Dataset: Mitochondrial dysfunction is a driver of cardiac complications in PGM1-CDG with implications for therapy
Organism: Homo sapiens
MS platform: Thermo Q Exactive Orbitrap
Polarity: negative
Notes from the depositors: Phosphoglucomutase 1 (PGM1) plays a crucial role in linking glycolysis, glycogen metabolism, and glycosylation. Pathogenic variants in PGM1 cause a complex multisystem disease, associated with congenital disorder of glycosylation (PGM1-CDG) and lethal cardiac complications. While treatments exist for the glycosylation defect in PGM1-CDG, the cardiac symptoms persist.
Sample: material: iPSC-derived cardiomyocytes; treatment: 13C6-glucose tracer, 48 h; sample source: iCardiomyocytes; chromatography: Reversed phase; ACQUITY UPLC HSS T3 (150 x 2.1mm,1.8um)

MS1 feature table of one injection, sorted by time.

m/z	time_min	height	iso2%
191.960	9.14	4.9e5	-
201.038	9.16	5.6e5	-
205.051	9.17	7.5e5	-
116.929	9.18	1.1e7	-
182.066	9.18	4.5e6	-
122.025	9.18	2.6e6	-
228.960	9.18	1.2e6	-
240.996	9.18	6.6e5	-
190.011	9.19	1.0e7	-
189.008	9.19	6.2e5	-
227.960	9.20	1.1e7	3
221.077	9.20	8.2e6	-
187.001	9.20	1.8e6	-
218.067	9.20	1.2e6	-
144.045	9.20	5.0e5	-
119.035	9.21	7.1e6	-
141.017	9.21	6.8e6	-
166.009	9.21	1.4e6	-
225.966	9.22	5.5e5	-
257.078	9.22	6.4e6	-
164.012	9.22	4.2e6	-
190.011	9.23	9.9e6	-
115.921	9.24	1.3e7	-
243.059	9.24	9.4e6	-
188.022	9.24	2.0e6	-
242.055	9.24	5.3e5	-
226.012	9.25	1.1e7	-
174.037	9.25	8.7e6	-
292.068	9.25	2.4e6	17
111.020	9.25	1.3e6	-
234.925	9.25	7.8e5	-
276.996	9.25	7.8e5	-
279.935	9.25	5.5e5	-
240.049	9.26	1.6e6	-
237.924	9.26	1.3e6	-
287.051	9.26	1.3e6	-
233.924	9.26	5.4e5	-
236.925	9.26	5.1e5	-
208.973	9.27	1.0e6	-
244.062	9.27	5.4e5	-
279.059	9.28	2.5e6	-
207.975	9.28	1.4e6	-
235.924	9.28	8.6e5	-
231.926	9.28	7.4e5	-
227.015	9.28	5.5e5	-
173.034	9.28	4.9e5	-
247.994	9.29	3.1e6	-
224.023	9.29	1.4e6	-
99.009	9.29	8.6e5	-
187.991	9.29	5.8e5	-
210.038	9.30	5.8e6	-
185.994	9.30	1.7e6	-
244.974	9.30	4.9e5	-
239.926	9.30	4.9e5	-
115.921	9.31	1.6e7	-
174.016	9.32	7.6e6	-
243.976	9.33	7.2e5	-
206.077	9.34	1.6e6	-
238.033	9.34	6.9e5	-
130.944	9.35	7.7e6	-
235.973	9.35	4.9e6	-
300.127	9.35	1.3e6	-
254.064	9.35	5.0e5	-
171.006	9.36	4.7e6	10
211.993	9.36	3.2e6	-
171.028	9.36	1.5e6	-
208.983	9.36	5.5e5	-
87.009	9.37	1.0e7	-
174.016	9.37	9.4e6	-
78.959	9.37	6.5e6	-
218.064	9.37	1.1e6	-
89.024	9.39	1.7e7	-
130.957	9.40	7.4e5	-
201.017	9.40	5.2e5	-
300.048	9.41	5.9e5	-
306.068	9.41	5.2e5	-
210.931	9.42	5.0e5	-
87.009	9.43	1.3e7	-
235.973	9.43	5.7e6	5
154.928	9.43	1.6e6	-
116.972	9.43	1.1e6	-
317.976	9.43	9.8e5	-
132.030	9.43	7.0e5	-
256.040	9.43	5.0e5	-
234.976	9.44	9.5e6	42
178.973	9.44	4.7e6	-
140.012	9.44	2.4e6	-
217.003	9.44	1.7e6	-
202.032	9.44	1.4e6	-
280.168	9.44	6.9e5	-
275.044	9.44	5.8e5	-
211.929	9.44	7.1e5	-
174.947	9.44	6.9e5	-
194.095	9.45	1.7e6	-
213.908	9.46	1.1e6	-
316.978	9.46	6.9e5	-
87.009	9.47	1.5e7	-
212.910	9.47	6.4e5	-
271.940	9.47	5.7e5	-
130.944	9.48	8.5e6	-
91.031	9.48	3.1e6	-
260.975	9.48	5.5e5	-
235.973	9.49	5.5e6	-
208.950	9.49	8.4e5	-
87.009	9.50	1.6e7	-
238.969	9.50	6.1e5	-
155.002	9.51	8.1e6	-
80.917	9.52	9.5e5	-
196.092	9.53	6.0e5	-
428.042	9.55	6.5e5	-
78.919	9.56	7.5e5	-
307.074	9.58	6.5e5	-
75.009	9.59	3.0e6	-
91.031	9.59	2.0e6	-
72.993	9.59	9.6e5	-
99.009	9.59	9.3e5	-
105.019	9.59	5.3e5	-
330.054	9.61	6.2e5	-
306.066	9.62	1.0e6	-
426.035	9.63	1.1e6	-
307.074	9.65	1.0e6	-
99.009	9.65	8.1e5	-
130.944	9.66	8.4e6	-
100.004	9.66	5.8e5	-
408.066	9.67	8.0e5	-
330.064	9.67	6.7e6	-
406.060	9.67	2.7e6	-
332.071	9.67	1.7e6	-
312.085	9.67	1.3e6	-
311.082	9.67	1.2e6	-
362.993	9.67	9.6e5	-
306.083	9.67	7.5e5	-
217.083	9.67	6.5e5	-
404.053	9.68	5.0e6	-
220.093	9.68	3.1e6	-
619.180	9.68	1.0e6	-
639.156	9.68	8.7e5	-
362.129	9.68	6.6e5	-
344.031	9.68	5.2e5	-
617.174	9.69	3.1e6	-
360.122	9.69	1.1e6	-
130.944	9.70	7.1e6	-
272.088	9.70	1.8e6	-
91.031	9.70	1.3e6	-
328.057	9.71	1.3e7	-
615.167	9.71	5.7e6	7
613.161	9.71	5.2e6	8
637.149	9.71	1.4e6	-
635.142	9.71	1.4e6	-
304.060	9.71	1.1e6	-
274.095	9.71	9.7e5	28
405.056	9.71	9.5e5	-
99.009	9.71	8.7e5	-
407.063	9.71	8.1e5	-
361.995	9.71	6.1e5	-
408.008	9.71	5.7e5	-
307.074	9.72	1.3e6	-
406.001	9.72	1.2e6	-
354.060	9.72	7.8e5	-
322.071	9.72	5.2e5	-
331.068	9.73	1.9e6	-
338.065	9.73	6.9e5	-
309.081	9.73	5.2e5	-
130.944	9.74	8.5e6	-
110.985	9.76	4.0e6	-
149.056	9.77	4.6e6	-
146.046	9.79	3.4e6	29
151.063	9.79	1.7e6	-
122.025	9.84	4.4e6	-
192.988	9.84	5.0e5	-
346.295	9.87	6.1e5	-
234.976	9.88	7.8e6	-
117.929	9.88	4.5e6	-
114.934	9.88	2.1e6	-
206.967	9.88	1.3e6	-
118.927	9.88	1.2e6	-
116.035	9.88	1.0e6	-
237.871	9.88	7.4e5	-
216.854	9.88	6.5e5	-
222.999	9.88	5.1e5	-
121.029	9.89	4.2e6	-
98.025	9.89	8.3e5	-
201.904	9.89	5.9e5	-
171.030	9.90	1.6e6	-
184.986	9.90	6.8e5	-
260.975	9.90	5.2e5	-
130.944	9.90	1.1e7	-
155.002	9.90	9.8e6	-
160.062	9.90	7.9e6	15
169.012	9.90	4.8e6	-
201.025	9.90	1.4e6	-
156.991	9.90	1.3e6	-
240.871	9.90	1.1e6	-
234.872	9.90	6.8e5	-
238.870	9.91	6.8e5	-
127.001	9.92	2.4e6	-
158.939	9.94	5.4e5	-
103.040	9.99	1.5e7	-
177.012	9.99	7.5e5	-
161.914	10.00	8.8e6	-
146.966	10.00	6.7e6	-
159.965	10.02	1.2e6	-
376.208	10.02	5.9e5	-
146.966	10.05	7.1e6	-
143.991	10.05	4.8e6	-
237.950	10.05	1.0e6	-
130.944	10.06	9.5e6	-
181.947	10.06	1.6e6	-
188.018	10.06	1.3e6	-
103.040	10.07	1.4e7	-
130.944	10.09	1.0e7	-
133.992	10.10	1.8e6	-
159.919	10.14	5.2e5	-
130.944	10.15	9.8e6	-
146.966	10.15	7.6e6	-
124.984	10.15	3.8e6	-
161.914	10.18	1.1e7	-
171.986	10.18	4.2e6	-
326.192	10.18	2.3e6	-
162.914	10.18	1.3e6	-
133.061	10.22	2.7e6	25
130.051	10.23	2.3e6	-
91.050	10.24	5.6e5	-
174.996	10.25	2.7e6	-
234.028	10.25	5.9e5	-
200.017	10.31	3.8e6	-
132.923	10.31	3.3e6	-
130.944	10.32	1.1e7	-
186.007	10.35	9.4e5	-
203.027	10.36	4.3e6	-
216.048	10.36	1.1e6	-
254.025	10.36	6.4e5	-
172.022	10.37	8.3e6	-
209.978	10.37	1.6e6	-
259.022	10.37	1.3e6	-
187.996	10.38	9.8e5	-
89.016	10.39	3.6e6	-
669.626	10.41	1.5e6	-
667.620	10.41	1.3e6	-
665.112	10.41	1.2e6	-
667.118	10.42	8.2e6	17
672.135	10.42	3.1e6	15
662.102	10.42	1.7e6	42
666.115	10.42	1.2e6	-
671.132	10.42	9.9e5	-
545.070	10.42	5.8e5	-
92.023	10.44	5.5e5	-
101.024	10.45	5.1e6	-
155.002	10.48	7.8e6	-
116.921	10.48	3.2e6	-
115.040	10.48	2.9e6	-
159.894	10.48	1.4e6	-
218.140	10.49	6.0e6	-
158.119	10.49	3.8e6	-
199.038	10.50	1.5e6	-
202.048	10.50	7.9e5	-
162.893	10.51	1.9e6	-
103.039	10.51	1.0e6	-
158.893	10.51	6.9e5	-
130.944	10.53	1.2e7	-
169.012	10.54	6.1e6	-
142.051	10.54	8.6e5	-
89.024	10.57	4.6e6	-
122.025	10.57	4.4e6	-
138.067	10.57	5.4e5	-
156.895	10.60	1.1e6	-
168.991	10.60	1.0e6	-
174.908	10.60	4.8e5	-
172.001	10.61	3.1e6	-
254.004	10.62	4.8e5	-
160.893	10.63	1.3e6	-
121.029	10.64	4.5e6	-
204.904	10.64	9.9e5	-
158.893	10.64	7.0e5	-
117.929	10.65	4.3e6	-
145.062	10.65	1.7e6	-
161.894	10.65	7.7e5	-
154.996	10.65	5.1e5	-
130.944	10.66	1.4e7	-
223.020	10.66	2.1e6	-
185.043	10.67	3.8e6	-
134.047	10.67	9.6e5	-
132.923	10.68	3.8e6	-
164.895	10.68	7.8e5	-
99.926	10.69	2.7e6	-
119.035	10.70	6.8e6	-
159.103	10.70	8.0e5	-
202.903	10.71	6.8e5	-
130.944	10.74	1.2e7	-
155.002	10.80	1.1e7	-
156.001	10.80	5.6e5	-
213.038	10.81	1.3e6	-
169.062	10.82	5.2e5	-
118.030	10.83	7.3e5	-
193.082	10.86	1.5e6	-
100.934	10.89	6.8e6	-
295.042	10.91	3.2e6	9
158.893	10.91	6.7e5	-
198.905	10.92	6.2e5	-
96.970	10.97	1.3e7	-
158.893	10.97	6.2e5	-
169.012	10.98	9.8e6	-
155.002	10.98	9.6e6	-
132.923	10.98	4.1e6	-
197.007	10.98	4.0e6	-
142.020	10.98	1.7e6	-
251.015	10.98	1.0e6	-
168.067	10.99	6.3e5	-
176.909	11.01	7.3e5	-
158.893	11.02	6.4e5	-
130.944	11.07	1.3e7	-
96.970	11.07	1.2e7	-
173.909	11.09	5.0e5	-
136.040	11.09	8.5e5	-
96.970	11.12	1.1e7	-
182.997	11.13	8.1e5	-
158.893	11.15	5.9e5	-
163.072	11.16	6.6e5	-
166.082	11.18	2.2e6	-
96.970	11.21	9.5e6	-
155.002	11.24	8.7e6	-
100.934	11.24	6.1e6	-
130.944	11.26	1.3e7	-
96.970	11.26	9.8e6	-
158.893	11.26	5.9e5	-
155.002	11.28	9.1e6	-
352.157	11.28	4.8e6	-
100.934	11.29	6.2e6	-
390.231	11.29	6.2e5	-
353.161	11.36	6.9e5	-
101.024	11.37	8.8e6	-
100.934	11.38	6.9e6	-
117.056	11.40	4.0e6	-
101.024	11.42	9.5e6	-
87.045	11.43	1.2e7	-
317.976	11.43	6.3e5	-
169.012	11.45	5.9e6	-
130.944	11.47	1.3e7	-
234.134	11.47	2.1e6	-
204.088	11.47	1.8e6	-
119.035	11.48	5.8e6	-
235.973	11.49	3.3e6	-
155.002	11.51	9.2e6	-
130.944	11.52	1.3e7	-
155.002	11.59	8.8e6	-
158.893	11.60	6.7e5	-
87.045	11.61	1.6e7	-
212.075	11.61	7.1e6	-
158.119	11.61	6.8e6	-
132.923	11.61	4.6e6	-
116.921	11.61	4.3e6	-
172.958	11.61	3.2e6	-
113.926	11.61	1.8e6	-
133.051	11.61	1.3e6	-
174.114	11.61	1.1e6	-
153.019	11.61	8.4e5	-
230.176	11.61	6.1e5	-
133.924	11.61	5.1e5	-
101.024	11.62	1.5e7	-
232.979	11.64	6.4e5	-
155.002	11.67	8.8e6	-
162.020	11.67	7.8e5	-
103.040	11.68	1.6e7	-
130.944	11.68	1.5e7	1
131.944	11.68	1.7e6	-
100.934	11.68	7.1e6	-
101.024	11.69	1.6e7	-
119.035	11.72	5.2e6	-
103.040	11.73	1.4e7	-
100.934	11.75	6.9e6	-
192.034	11.75	8.3e5	-
124.991	11.76	5.5e6	-
195.044	11.76	1.3e6	-
155.002	11.77	8.4e6	-
156.067	11.78	1.5e6	-
96.960	11.78	1.1e6	-
128.950	11.78	7.9e5	-
184.061	11.85	5.3e5	-
119.035	11.87	6.3e6	-
155.002	11.88	8.2e6	-
211.022	11.92	4.8e5	-
155.002	11.96	8.5e6	-
200.166	11.98	1.6e6	-
219.107	12.02	6.6e6	-
183.027	12.02	3.1e6	-
437.214	12.02	1.2e6	-
146.082	12.02	8.0e5	-
103.040	12.03	1.1e7	-
100.934	12.03	6.7e6	-
300.106	12.03	1.9e6	-
318.028	12.03	8.9e5	-
130.944	12.07	1.3e7	-
87.009	12.13	1.7e7	-
103.040	12.13	1.0e7	-
94.030	12.14	2.3e6	-
117.919	12.15	1.0e6	-
100.934	12.17	6.6e6	-
101.934	12.18	8.1e5	-
155.002	12.19	8.0e6	-
130.944	12.20	1.4e7	-
